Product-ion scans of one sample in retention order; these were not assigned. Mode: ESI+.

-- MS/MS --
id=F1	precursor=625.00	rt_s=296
#Peak m/z	intensity
114.0921	31
151.1228	58
160.0761	63
175.1177	30
207.0661	90
233.2019	100
258.1033	44
259.1109	53
365.1932	34
369.1177	34
383.1127	30
549.3611	28
553.3199	39
567.2977	33
598.9769	95
599.9794	47
600.9781	42
602.9786	31

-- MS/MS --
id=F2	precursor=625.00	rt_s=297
#Peak m/z	intensity
114.0915	35
151.1235	43
160.0759	68
175.1182	36
184.0737	32
207.0659	100
233.2018	66
258.1042	39
259.1101	44
365.1947	45
367.2084	39
369.1184	38
383.1128	37
553.3193	45
567.2984	42
598.9773	94
599.9788	44
600.9795	41

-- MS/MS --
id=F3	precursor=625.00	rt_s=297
#Peak m/z	intensity
69.0455	50
70.0654	51
86.0970	39
91.0553	48
112.1131	45
114.0914	45
130.0640	37
160.0773	84
174.0554	37
175.1182	42
207.0662	100
233.2018	38
365.1951	53
367.2109	37
369.1205	40
553.3207	62
567.3015	45
598.9789	70

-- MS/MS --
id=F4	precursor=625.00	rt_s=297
#Peak m/z	intensity
112.1129	28
114.0927	36
149.0238	32
160.0762	71
174.0556	35
175.1182	41
184.0737	30
207.0663	100
302.2122	39
365.1941	43
369.1186	43
383.1120	36
421.1123	34
553.3192	70
567.2992	50
598.9787	60
599.9803	27
600.9805	27

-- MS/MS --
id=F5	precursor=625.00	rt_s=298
#Peak m/z	intensity
112.1129	30
114.0920	34
149.0236	31
160.0757	75
174.0559	40
175.1178	39
184.0736	29
207.0659	100
302.2120	74
365.1941	44
369.1182	39
383.1140	39
421.1127	29
463.3260	34
553.3193	87
567.2988	58
577.1900	30
598.9775	49

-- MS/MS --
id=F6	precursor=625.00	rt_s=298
#Peak m/z	intensity
112.1128	27
114.0926	36
149.0239	30
160.0763	65
174.0561	37
175.1184	35
184.0748	27
207.0662	87
302.2121	76
365.1942	28
369.1194	38
383.1131	37
421.1122	27
463.3260	31
553.3201	100
567.2990	44
577.1900	30
598.9786	40

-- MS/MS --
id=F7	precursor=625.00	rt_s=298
#Peak m/z	intensity
112.1132	21
114.0924	23
149.0245	21
160.0765	48
174.0562	31
175.1184	26
184.0741	18
207.0660	59
302.2124	38
365.1942	24
369.1185	27
383.1136	27
421.1125	18
549.3635	20
553.3199	100
554.3238	26
567.3001	33
598.9778	20

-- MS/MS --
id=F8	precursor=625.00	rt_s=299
#Peak m/z	intensity
91.0546	12
112.1121	13
114.0927	17
160.0767	33
174.0553	30
175.1187	16
184.0743	13
207.0668	40
365.1939	20
369.1181	18
383.1143	19
421.1097	11
450.2957	17
549.3636	14
553.3198	100
554.3238	25
567.2995	25
598.9788	12

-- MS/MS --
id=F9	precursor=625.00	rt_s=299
#Peak m/z	intensity
114.0927	15
160.0765	22
174.0556	26
175.1178	11
184.0740	11
207.0663	27
226.1592	11
271.0875	10
365.1940	17
369.1184	16
383.1133	14
413.1973	12
450.2944	21
479.2757	11
549.3624	12
553.3206	100
554.3224	25
567.3000	24

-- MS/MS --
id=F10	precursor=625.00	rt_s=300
#Peak m/z	intensity
114.0925	16
160.0761	27
174.0562	26
175.1182	14
184.0742	15
207.0670	33
226.1595	15
271.0876	19
365.1945	21
369.1180	18
383.1136	14
413.1980	17
450.2945	33
479.2738	33
549.3630	17
553.3201	100
554.3231	25
567.2984	34

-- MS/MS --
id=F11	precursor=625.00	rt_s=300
#Peak m/z	intensity
114.0917	25
160.0763	42
174.0554	25
175.1189	23
207.0661	50
209.1194	25
271.0878	39
365.1944	31
369.1197	28
381.1894	26
413.1960	23
450.2936	80
479.2735	98
480.2767	26
549.3627	28
553.3200	100
554.3226	25
567.2988	54

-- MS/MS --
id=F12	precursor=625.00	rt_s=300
#Peak m/z	intensity
114.0926	19
160.0761	28
207.0661	36
208.1127	18
209.1202	17
224.1434	17
271.0875	38
364.1915	19
365.1938	22
367.2097	17
381.1887	23
383.1143	17
450.2943	76
451.2985	18
479.2738	100
480.2780	23
553.3203	53
567.2993	35

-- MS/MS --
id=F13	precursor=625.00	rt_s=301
#Peak m/z	intensity
114.0921	16
129.0661	13
130.0513	15
160.0757	20
207.0660	28
224.1442	12
271.0877	42
364.1916	22
365.1936	20
367.2094	15
369.1194	13
381.1890	16
450.2937	54
451.2986	13
479.2733	100
480.2770	24
553.3191	41
567.2990	22

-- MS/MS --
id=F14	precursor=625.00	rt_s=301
#Peak m/z	intensity
114.0921	10
129.0661	10
130.0521	15
147.0770	8
160.0760	14
207.0661	20
271.0877	28
364.1910	20
365.1941	17
367.2092	9
450.2942	24
479.2734	100
480.2770	24
553.3199	39
554.3212	9
563.3779	9
567.2980	15
579.1831	9

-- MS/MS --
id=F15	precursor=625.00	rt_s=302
#Peak m/z	intensity
114.0924	8
129.0657	10
130.0522	15
147.0773	9
160.0763	13
207.0658	16
271.0876	16
275.2006	7
364.1909	22
365.1938	15
450.2938	10
479.2731	100
480.2758	23
553.3196	33
554.3215	8
563.3793	9
567.2989	12
579.1853	7

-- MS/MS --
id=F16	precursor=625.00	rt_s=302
#Peak m/z	intensity
129.0661	10
130.0522	15
149.0237	13
160.0763	17
207.0664	23
271.0886	12
346.1019	59
347.1043	13
364.1911	28
365.1943	20
406.2172	11
479.2735	100
480.2775	24
508.1555	18
553.3203	43
554.3228	11
563.3793	14
567.2991	14

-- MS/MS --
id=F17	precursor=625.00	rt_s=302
#Peak m/z	intensity
130.0513	5
149.0240	9
160.0762	9
207.0658	11
331.0794	6
346.1014	100
347.1046	23
348.1010	6
364.1914	10
365.1944	8
406.2170	5
479.2738	29
480.2768	7
508.1546	32
509.1583	9
553.3204	18
563.3787	11
567.2998	7

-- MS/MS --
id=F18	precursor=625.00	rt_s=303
#Peak m/z	intensity
149.0240	6
160.0761	5
207.0661	6
282.1028	4
297.0905	2
331.0779	6
346.1017	100
346.2898	4
347.1044	24
348.1014	7
365.1939	3
479.2738	6
508.1548	34
509.1576	10
510.1563	3
553.3199	5
563.3786	7
567.2988	3

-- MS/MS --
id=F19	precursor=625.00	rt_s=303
#Peak m/z	intensity
149.0242	6
160.0762	4
207.0659	6
268.0872	3
282.1034	4
297.0907	3
331.0779	8
346.1016	100
347.1040	21
348.1025	6
365.1942	2
388.1118	2
421.1113	2
508.1548	44
509.1577	12
510.1560	4
563.3783	6
567.2995	2

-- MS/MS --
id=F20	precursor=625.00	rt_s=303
#Peak m/z	intensity
149.0238	5
160.0759	3
207.0663	5
229.0481	2
268.0874	2
282.1032	4
297.0906	2
331.0784	6
346.1016	100
347.1039	19
348.1013	4
369.1180	2
388.1131	2
421.1106	2
508.1544	32
509.1578	9
510.1559	3
563.3787	4

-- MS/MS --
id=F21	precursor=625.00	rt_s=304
#Peak m/z	intensity
149.0235	4
160.0758	2
175.0866	2
207.0660	7
229.0483	2
282.1029	4
297.0908	2
331.0781	5
346.1010	100
347.1045	21
348.0998	5
365.1942	2
369.1183	3
421.1110	2
508.1539	26
509.1575	7
510.1558	2
563.3782	3

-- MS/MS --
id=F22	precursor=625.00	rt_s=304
#Peak m/z	intensity
148.0763	4
149.0240	8
160.0761	5
175.0871	6
202.0503	5
207.0660	20
257.1660	4
282.1035	6
331.0784	6
346.1016	100
347.1048	22
348.1018	6
365.1946	6
369.1182	10
421.1117	4
508.1544	34
509.1581	10
563.3781	8

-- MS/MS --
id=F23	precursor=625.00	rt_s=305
#Peak m/z	intensity
148.0758	9
149.0238	14
160.0758	12
175.0876	12
202.0508	13
207.0661	44
229.0484	9
257.1654	9
282.1034	8
323.1823	9
346.1017	100
347.1051	22
365.1941	14
369.1181	25
421.1112	10
508.1546	33
509.1576	10
563.3787	23

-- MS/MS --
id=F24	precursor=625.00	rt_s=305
#Peak m/z	intensity
114.0922	16
149.0241	29
160.0762	28
175.0866	21
184.0738	17
202.0509	23
207.0659	89
229.0481	24
257.1661	18
323.1827	19
346.1014	89
347.1036	18
365.1942	28
369.1182	45
421.1122	33
508.1544	31
563.3781	100
564.3814	30

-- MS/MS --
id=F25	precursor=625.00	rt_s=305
#Peak m/z	intensity
112.1124	10
114.0921	12
149.0236	18
160.0759	21
175.1186	9
184.0735	10
202.0513	9
207.0661	45
229.0482	15
323.1828	9
346.1022	21
365.1932	12
369.1180	18
421.1109	23
479.2731	11
563.3777	100
564.3804	31
597.3466	12

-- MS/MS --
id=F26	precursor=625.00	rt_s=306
#Peak m/z	intensity
112.1125	9
114.0920	11
149.0238	16
160.0758	19
175.1196	9
184.0741	11
207.0660	32
214.1592	9
229.0488	13
369.1175	11
421.1114	18
479.2751	9
541.3963	9
563.3784	100
564.3802	30
576.4094	8
597.3461	11
611.3251	8

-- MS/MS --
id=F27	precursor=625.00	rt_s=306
#Peak m/z	intensity
112.1123	11
114.0922	13
149.0236	24
160.0760	26
175.1186	9
184.0736	10
207.0660	35
214.1590	8
229.0484	22
369.1188	9
383.1136	10
421.1111	23
541.3978	9
563.3778	100
564.3809	31
576.4097	11
597.3460	22
611.3246	12

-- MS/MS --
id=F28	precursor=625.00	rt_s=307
#Peak m/z	intensity
112.1119	11
114.0919	12
130.0652	8
149.0241	33
160.0757	31
175.1186	10
184.0735	11
207.0658	44
229.0478	27
369.1170	11
383.1129	10
421.1106	28
563.3779	100
564.3804	27
576.4098	15
597.3460	40
598.3507	11
611.3234	12

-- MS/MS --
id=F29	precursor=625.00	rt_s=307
#Peak m/z	intensity
112.1123	12
114.0914	10
117.0586	11
149.0236	33
160.0756	28
175.1182	9
184.0741	11
207.0656	38
229.0479	25
383.1140	10
421.1111	24
541.3972	9
563.3780	100
564.3810	29
576.4088	18
597.3464	56
598.3500	14
611.3262	13

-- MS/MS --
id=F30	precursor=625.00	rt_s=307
#Peak m/z	intensity
112.1125	11
114.0923	11
117.0584	13
121.0290	9
149.0238	33
160.0757	26
184.0740	10
207.0657	32
229.0480	17
284.1190	10
376.1119	10
421.1116	17
563.3787	100
564.3807	30
576.4088	18
597.3460	71
598.3499	19
611.3256	12

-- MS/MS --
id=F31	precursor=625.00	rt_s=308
#Peak m/z	intensity
112.1124	13
114.0919	11
117.0586	16
121.0289	11
123.0806	10
149.0235	36
160.0758	27
184.0736	11
207.0657	34
229.0478	14
421.1109	13
450.2951	15
563.3784	100
564.3812	31
576.4077	17
597.3462	78
598.3488	21
611.3250	16

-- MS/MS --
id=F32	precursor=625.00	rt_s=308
#Peak m/z	intensity
117.0582	21
121.0287	13
149.0241	45
160.0761	31
207.0658	36
226.1597	13
229.0481	12
257.1042	14
286.1344	15
421.1120	13
428.2313	13
450.2935	23
563.3786	100
564.3810	31
576.4095	13
597.3468	62
598.3492	17
611.3256	20

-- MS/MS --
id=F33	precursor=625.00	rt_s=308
#Peak m/z	intensity
117.0586	26
121.0287	13
130.0654	13
149.0239	46
160.0762	41
207.0666	42
226.1603	13
257.1059	22
284.1190	14
286.1343	30
421.1109	13
428.2303	20
450.2940	45
563.3785	100
564.3810	30
576.4089	15
597.3462	46
611.3260	22

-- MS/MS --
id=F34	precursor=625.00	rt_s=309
#Peak m/z	intensity
114.0923	17
117.0587	27
149.0240	44
160.0761	55
184.0744	19
207.0661	46
256.1006	22
257.1063	41
284.1199	30
286.1346	51
428.2300	29
450.2939	80
451.2979	19
563.3785	100
564.3815	30
576.4100	17
597.3466	44
611.3257	26

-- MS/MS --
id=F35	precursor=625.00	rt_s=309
#Peak m/z	intensity
114.0927	19
117.0586	22
149.0238	30
160.0757	60
184.0742	23
207.0662	37
256.1000	27
257.1074	57
284.1194	46
286.1347	65
428.2309	20
450.2944	89
451.2974	22
563.3785	100
564.3824	32
576.4097	19
597.3463	60
611.3250	25

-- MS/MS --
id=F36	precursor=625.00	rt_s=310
#Peak m/z	intensity
114.0926	21
149.0241	22
160.0760	67
171.0935	21
184.0738	28
207.0661	37
226.1593	23
256.1004	38
257.1074	76
258.1118	21
284.1190	79
286.1341	54
450.2945	64
563.3790	100
564.3810	26
597.3459	81
598.3510	22
611.3247	27

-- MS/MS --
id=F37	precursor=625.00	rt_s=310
#Peak m/z	intensity
160.0758	60
171.0927	21
184.0739	30
207.0661	36
226.1593	34
256.1001	40
257.1077	90
258.1115	26
284.1186	99
285.1208	23
286.1340	32
376.1122	24
450.2949	31
463.3257	26
563.3777	73
597.3461	100
598.3483	28
611.3257	27

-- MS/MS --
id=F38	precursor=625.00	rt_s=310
#Peak m/z	intensity
160.0761	47
171.0931	20
184.0735	20
207.0655	29
226.1599	33
256.1003	37
257.1074	80
258.1115	21
284.1190	81
285.1209	20
286.1324	17
298.2172	19
376.1123	21
463.3258	27
563.3787	37
597.3460	100
598.3487	28
611.3255	24

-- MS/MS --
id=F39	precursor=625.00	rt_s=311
#Peak m/z	intensity
114.0926	22
149.0242	21
154.0660	20
160.0759	46
171.0932	25
184.0742	23
207.0664	32
226.1598	41
256.1002	41
257.1074	89
258.1118	25
284.1192	78
425.2159	26
463.3261	39
563.3784	25
597.3459	100
598.3499	27
611.3250	33

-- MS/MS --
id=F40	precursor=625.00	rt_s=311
#Peak m/z	intensity
114.0921	27
149.0239	23
160.0760	59
171.0928	28
184.0740	26
207.0660	44
226.1596	63
238.1591	29
256.1001	49
257.1074	100
258.1123	29
284.1186	61
298.2174	21
425.2149	32
463.3253	46
563.3768	21
597.3461	81
611.3245	40

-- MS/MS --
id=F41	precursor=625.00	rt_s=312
#Peak m/z	intensity
114.0930	37
149.0242	33
160.0764	69
171.0919	25
184.0740	26
207.0661	52
210.1301	25
226.1597	100
238.1602	45
256.0999	47
257.1069	98
258.1124	30
284.1184	43
425.2144	27
463.3257	37
563.3780	28
597.3460	48
611.3255	43

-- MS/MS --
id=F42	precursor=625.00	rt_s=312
#Peak m/z	intensity
114.0919	35
117.0587	21
149.0239	32
160.0764	59
184.0742	22
207.0661	51
210.1290	24
226.1595	100
227.1647	21
238.1594	40
256.1004	28
257.1075	64
284.1187	21
383.1126	22
463.3243	21
563.3778	39
576.4087	21
611.3240	23

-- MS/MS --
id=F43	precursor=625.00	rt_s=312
#Peak m/z	intensity
114.0924	42
117.0585	21
149.0240	31
160.0761	54
175.1181	19
184.0735	21
207.0662	53
210.1299	26
226.1591	100
227.1655	24
238.1598	45
257.1058	38
298.2185	20
312.1139	20
369.1204	19
383.1135	20
563.3777	59
576.4103	20

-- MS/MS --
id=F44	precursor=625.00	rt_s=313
#Peak m/z	intensity
114.0917	40
149.0240	29
160.0763	54
175.1185	21
184.0746	21
207.0658	53
210.1288	22
226.1593	98
227.1667	26
238.1595	47
257.1052	21
298.2174	21
312.1133	20
383.1131	20
563.3776	100
564.3807	27
576.4089	24
604.4023	23

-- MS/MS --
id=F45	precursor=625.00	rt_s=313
#Peak m/z	intensity
114.0919	35
149.0233	23
160.0759	44
207.0661	42
210.1282	16
223.2174	20
224.2140	27
226.1594	75
227.1680	19
238.1601	31
292.2278	27
298.2162	20
310.2379	23
331.2085	21
563.3776	100
564.3806	31
576.4081	18
604.4034	24

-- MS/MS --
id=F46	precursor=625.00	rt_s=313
#Peak m/z	intensity
114.0924	37
149.0242	20
160.0759	44
207.0661	41
223.2177	22
224.2134	35
226.1589	66
227.1676	19
238.1592	26
292.2271	35
298.2173	26
310.2375	33
331.2090	25
450.2431	20
563.3776	100
564.3802	31
576.4095	21
604.4024	25

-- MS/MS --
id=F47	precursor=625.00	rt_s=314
#Peak m/z	intensity
114.0925	33
160.0760	46
184.0745	19
207.0658	46
224.2131	41
226.1590	51
238.1593	20
292.2272	26
298.2158	29
302.1612	32
310.2369	28
331.2086	29
413.1977	18
450.2434	31
563.3773	100
564.3802	29
576.4084	23
604.4025	26

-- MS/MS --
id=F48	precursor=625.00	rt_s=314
#Peak m/z	intensity
114.0924	26
130.0663	18
160.0758	43
184.0742	20
207.0661	40
224.2129	26
226.1589	39
298.2174	30
302.1613	83
331.2092	25
369.1176	17
413.1977	18
431.2189	22
450.2438	44
563.3776	100
564.3812	28
576.4085	18
604.4037	26

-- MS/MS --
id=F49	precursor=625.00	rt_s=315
#Peak m/z	intensity
114.0922	20
130.0652	16
145.0770	17
160.0758	35
184.0736	16
207.0655	29
226.1581	29
298.2168	24
301.1525	20
302.1609	100
303.1636	17
331.2090	19
431.2194	28
450.2435	39
493.2574	15
563.3777	74
564.3803	22
604.4019	18

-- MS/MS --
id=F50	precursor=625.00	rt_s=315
#Peak m/z	intensity
114.0925	20
130.0651	17
145.0761	16
160.0754	31
184.0743	20
207.0661	30
226.1571	27
263.0816	17
298.2173	22
301.1535	19
302.1614	100
303.1653	18
331.2089	26
431.2191	29
450.2439	32
563.3781	57
564.3819	16
604.4024	17

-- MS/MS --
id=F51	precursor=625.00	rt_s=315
#Peak m/z	intensity
114.0920	26
160.0753	49
184.0738	30
207.0659	45
226.1572	49
257.1060	21
263.0813	41
290.2122	25
298.2162	25
301.1524	20
302.1612	100
308.2224	39
331.2089	53
394.2564	23
431.2195	30
450.2432	26
563.3773	44
604.4017	23

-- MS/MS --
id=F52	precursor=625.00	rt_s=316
#Peak m/z	intensity
114.0920	23
160.0753	41
184.0742	26
207.0662	46
224.1441	19
226.1566	48
257.1061	22
262.0737	21
263.0816	47
290.2118	65
302.1606	46
308.2225	100
309.2264	20
331.2097	62
376.1112	25
413.1972	19
563.3782	17
604.4030	19

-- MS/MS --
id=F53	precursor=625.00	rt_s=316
#Peak m/z	intensity
114.0920	12
160.0754	21
184.0739	15
207.0659	22
224.1433	11
226.1566	23
257.1058	11
262.0749	15
263.0814	26
290.2119	62
291.2116	13
308.2224	100
309.2257	19
331.2088	37
376.1111	21
413.1978	11
415.1937	12
604.4033	10

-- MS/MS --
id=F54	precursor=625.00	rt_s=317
#Peak m/z	intensity
114.0926	9
160.0755	16
184.0736	14
207.0659	18
226.1572	16
238.1596	9
262.0742	12
262.2168	9
263.0818	18
290.2119	62
291.2137	13
308.2224	100
309.2258	18
331.2096	33
376.1109	17
415.1943	20
538.1638	9
570.3394	10

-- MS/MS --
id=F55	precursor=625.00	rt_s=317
#Peak m/z	intensity
104.1071	12
114.0921	12
160.0755	18
184.0739	19
207.0661	20
226.1585	19
238.1594	14
262.0741	11
263.0810	14
290.2119	62
291.2141	13
308.2224	100
309.2259	19
331.2093	43
376.1106	22
413.1978	14
415.1942	41
570.3394	14

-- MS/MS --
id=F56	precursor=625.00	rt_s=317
#Peak m/z	intensity
104.1069	19
114.0921	21
160.0761	32
184.0735	35
207.0657	32
226.1590	39
238.1591	34
290.2115	63
308.2224	100
309.2255	17
331.2089	88
376.1114	31
413.1978	28
415.1943	83
416.1971	15
538.1674	15
563.3780	16
570.3408	24

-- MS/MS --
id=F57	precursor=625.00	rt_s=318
#Peak m/z	intensity
104.1071	18
114.0918	21
160.0762	32
184.0740	32
207.0662	30
210.1294	15
211.1366	16
226.1593	42
238.1600	39
290.2116	25
308.2227	40
331.2095	100
332.2144	16
376.1123	16
413.1978	29
415.1945	61
563.3774	30
570.3411	22

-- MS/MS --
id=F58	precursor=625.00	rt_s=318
#Peak m/z	intensity
104.1073	13
114.0920	21
160.0759	29
184.0739	24
207.0658	25
211.1357	13
226.1596	38
238.1592	33
246.0795	17
251.1229	13
292.2274	14
331.2094	100
332.2130	15
367.2089	13
381.1838	16
413.1969	23
415.1940	28
563.3771	44

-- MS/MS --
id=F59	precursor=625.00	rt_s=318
#Peak m/z	intensity
114.0920	21
160.0761	29
184.0740	22
207.0656	27
226.1592	36
238.1595	36
246.0795	26
251.1247	15
292.2270	28
310.2384	18
331.2093	100
332.2130	16
367.2086	24
381.1831	14
413.1967	26
513.1372	15
563.3777	66
564.3806	18

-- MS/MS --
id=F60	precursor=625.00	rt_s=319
#Peak m/z	intensity
114.0920	23
160.0762	36
184.0739	27
207.0663	29
226.1593	41
230.1906	16
238.1597	42
246.0794	25
251.1239	16
292.2272	31
310.2378	26
331.2093	100
367.2086	41
413.1974	32
464.3101	16
481.2876	27
563.3776	84
564.3809	24

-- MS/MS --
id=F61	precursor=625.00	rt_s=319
#Peak m/z	intensity
114.0919	29
160.0763	36
184.0740	27
207.0664	28
226.1595	58
230.1915	18
238.1596	38
272.0836	20
292.2273	27
310.2385	18
331.2094	100
367.2096	41
413.1982	31
472.2557	20
481.2879	74
482.2919	18
563.3779	92
564.3812	28

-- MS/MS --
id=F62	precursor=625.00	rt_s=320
#Peak m/z	intensity
114.0921	25
129.0660	14
160.0762	31
184.0742	20
207.0656	20
226.1597	54
238.1592	22
251.1254	13
272.0849	19
331.2090	84
367.2088	24
413.1972	21
451.2785	15
472.2562	20
481.2884	100
482.2909	22
563.3781	76
564.3807	24

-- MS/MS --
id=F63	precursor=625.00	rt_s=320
#Peak m/z	intensity
114.0919	15
129.0657	10
130.0525	15
160.0759	18
184.0751	11
207.0660	11
226.1596	31
238.1597	12
272.0836	10
331.2094	48
413.1972	14
451.2775	9
469.2428	10
472.2561	21
481.2887	100
482.2918	26
563.3774	43
564.3817	14

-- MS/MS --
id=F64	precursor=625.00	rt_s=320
#Peak m/z	intensity
114.0914	8
129.0663	10
130.0521	15
147.0770	8
160.0760	13
207.0658	8
226.1593	16
238.1594	8
331.2088	27
413.1977	10
464.2666	7
469.2422	9
472.2560	19
472.7580	7
481.2885	100
482.2922	25
563.3779	22
564.3799	7

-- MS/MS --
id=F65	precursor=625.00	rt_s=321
#Peak m/z	intensity
114.0922	8
129.0660	10
130.0521	14
147.0777	8
160.0765	13
207.0659	7
226.1599	11
238.1596	8
277.2170	6
331.2092	18
413.1971	9
463.2771	6
464.2669	7
469.2428	7
472.2558	14
481.2884	100
482.2914	24
563.3774	15

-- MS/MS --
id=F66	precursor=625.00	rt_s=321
#Peak m/z	intensity
114.0924	10
117.0581	8
129.0665	10
130.0521	14
147.0769	8
160.0764	17
207.0667	10
226.1598	12
238.1596	13
277.2167	6
331.2092	19
349.1999	6
413.1981	12
464.2645	6
472.2568	11
481.2889	100
482.2917	24
563.3777	18

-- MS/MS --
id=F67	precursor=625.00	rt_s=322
#Peak m/z	intensity
91.0544	11
114.0918	16
117.0579	23
129.0660	13
160.0758	28
207.0662	17
226.1594	23
230.1910	11
238.1594	27
240.1760	13
251.1262	11
331.2089	29
373.1369	24
413.1974	25
481.2885	100
482.2917	21
563.3779	37
576.4095	11

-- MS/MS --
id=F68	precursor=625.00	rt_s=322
#Peak m/z	intensity
89.0387	32
104.0495	28
114.0922	34
116.0504	37
117.0579	84
160.0764	59
207.0665	35
226.1594	74
238.1599	73
240.1753	30
260.0536	40
331.2085	39
373.1375	96
413.1969	55
481.2880	100
563.3779	97
564.3809	27
576.4092	34

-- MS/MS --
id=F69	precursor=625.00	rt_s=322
#Peak m/z	intensity
89.0390	28
100.0398	23
104.0501	32
116.0505	39
117.0578	77
160.0758	36
168.1022	22
214.1081	19
226.1596	67
238.1596	40
257.1059	23
260.0540	38
373.1373	100
374.1393	20
413.1975	35
481.2878	33
563.3780	49
576.4091	25

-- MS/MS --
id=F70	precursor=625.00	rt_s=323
#Peak m/z	intensity
89.0390	24
100.0392	17
104.0499	25
116.0500	32
117.0579	60
160.0734	29
168.1019	18
214.1073	16
226.1592	48
238.1589	18
254.1000	16
257.1056	19
260.0534	40
373.1370	100
374.1401	18
413.1961	22
563.3771	18
576.4085	16

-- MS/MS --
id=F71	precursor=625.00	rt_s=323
#Peak m/z	intensity
89.0391	23
100.0394	15
104.0499	24
116.0501	30
117.0577	57
133.0528	14
160.0704	34
168.1020	17
202.0509	14
226.1594	36
254.1004	16
257.1064	17
257.1653	19
260.0535	37
373.1374	100
374.1404	18
413.1959	19
430.1834	15

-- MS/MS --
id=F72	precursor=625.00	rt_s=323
#Peak m/z	intensity
89.0393	28
90.0463	17
104.0502	32
116.0501	37
117.0579	70
132.0453	18
160.0679	58
168.1026	16
175.0872	32
180.0669	24
226.0714	21
226.1591	31
257.1660	47
260.0538	37
373.1374	100
374.1409	18
413.1961	24
430.1833	28

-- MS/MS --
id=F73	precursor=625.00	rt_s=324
#Peak m/z	intensity
89.0390	27
104.0501	33
105.0602	20
114.0919	17
116.0500	36
117.0580	70
133.0528	19
160.0665	100
175.0871	60
180.0669	33
209.0457	20
226.0719	28
226.1591	25
257.1657	89
260.0538	22
373.1375	58
413.1976	25
430.1833	36

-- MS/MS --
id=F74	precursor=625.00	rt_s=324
#Peak m/z	intensity
89.0390	12
104.0502	17
114.0920	12
116.0503	17
117.0580	36
133.0531	14
160.0654	98
175.0871	67
180.0668	23
209.0457	13
226.0718	21
226.1587	12
257.1656	100
258.1689	17
373.1380	17
413.1965	17
430.1840	23
451.2786	16

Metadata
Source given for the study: cover crops
Method: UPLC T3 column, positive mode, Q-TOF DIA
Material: root exudate
Setting: hydroponic
Study: CoverCrop RootExudates LCMS/MS DIA
Keywords: cover crops, root exudates
Accession: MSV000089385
